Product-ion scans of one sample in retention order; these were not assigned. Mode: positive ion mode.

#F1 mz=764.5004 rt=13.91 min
strong (>30%): 398.339 399.345 764.499
medium (5-30%): 380.111 389.105 729.482
weak (<5%): 280.095 398.111 406.131 435.107 730.471 747.464 749.467 761.206

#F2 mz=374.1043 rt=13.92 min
strong (>30%): 303.229 321.245 356.092 374.103
medium (5-30%): 105.065 107.075 127.104 285.222 312.065 313.067 322.237 328.104 339.251 372.124

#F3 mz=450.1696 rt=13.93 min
strong (>30%): 398.303 450.170
medium (5-30%): 271.099 297.076 319.247 337.253 399.298 416.308 418.124 448.322
weak (<5%): 103.047 154.063 432.118 448.127

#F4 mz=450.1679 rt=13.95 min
strong (>30%): 398.306 450.168
medium (5-30%): 105.061 119.079 297.080 304.230 323.076 337.254 345.111 399.302 416.315 417.317 434.319 448.274

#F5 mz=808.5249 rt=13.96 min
strong (>30%): 398.331 808.515
medium (5-30%): 308.805 310.188 328.124 337.145 341.084 385.105 388.124 389.089 403.080 419.086 428.286 791.510

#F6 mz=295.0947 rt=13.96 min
strong (>30%): 94.063 102.091 103.066 105.068 111.001 115.045 129.055 154.104 157.044 173.052 267.094 277.083 278.086 293.176

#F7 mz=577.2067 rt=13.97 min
strong (>30%): 173.054 559.188 575.192 575.321
medium (5-30%): 279.085 297.064 310.115 315.112 320.124 349.153 406.125 415.327 441.121 499.163

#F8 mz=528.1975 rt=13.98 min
strong (>30%): 270.112
medium (5-30%): 155.071 271.109 296.103 328.115 330.125 344.127 353.099 355.154 356.106 380.332 414.085 510.192 526.199

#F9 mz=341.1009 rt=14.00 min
strong (>30%): 145.063 173.061
medium (5-30%): 91.056 105.032 107.126 115.059 117.071 118.068 131.043 146.073 155.059 277.090 293.127 325.164

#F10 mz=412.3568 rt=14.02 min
strong (>30%): 412.355
medium (5-30%): 112.115
weak (<5%): 95.047 105.029 109.098 130.059 150.147 253.197 309.121 341.294 375.069 396.328 410.162 410.303

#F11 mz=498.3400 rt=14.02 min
strong (>30%): 335.232 371.256 445.293 446.304 463.301
medium (5-30%): 264.113 336.259 353.257 385.188 389.262 464.307 479.195 496.173 496.342

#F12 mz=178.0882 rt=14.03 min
strong (>30%): 105.065 106.102 165.023
medium (5-30%): 90.007 93.098 95.997 96.041 102.050 103.054 117.046 119.070 120.082 121.063

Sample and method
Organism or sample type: Bacteria (unidentified marine isolate)
MS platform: micrOTOF-Q II
Medium: A1 liquid medium
Insecticidal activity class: B
Extract: ethyl acetate
Material: bacterial culture extract
Method: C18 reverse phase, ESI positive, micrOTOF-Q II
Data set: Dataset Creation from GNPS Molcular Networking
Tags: Marine, Bacteria
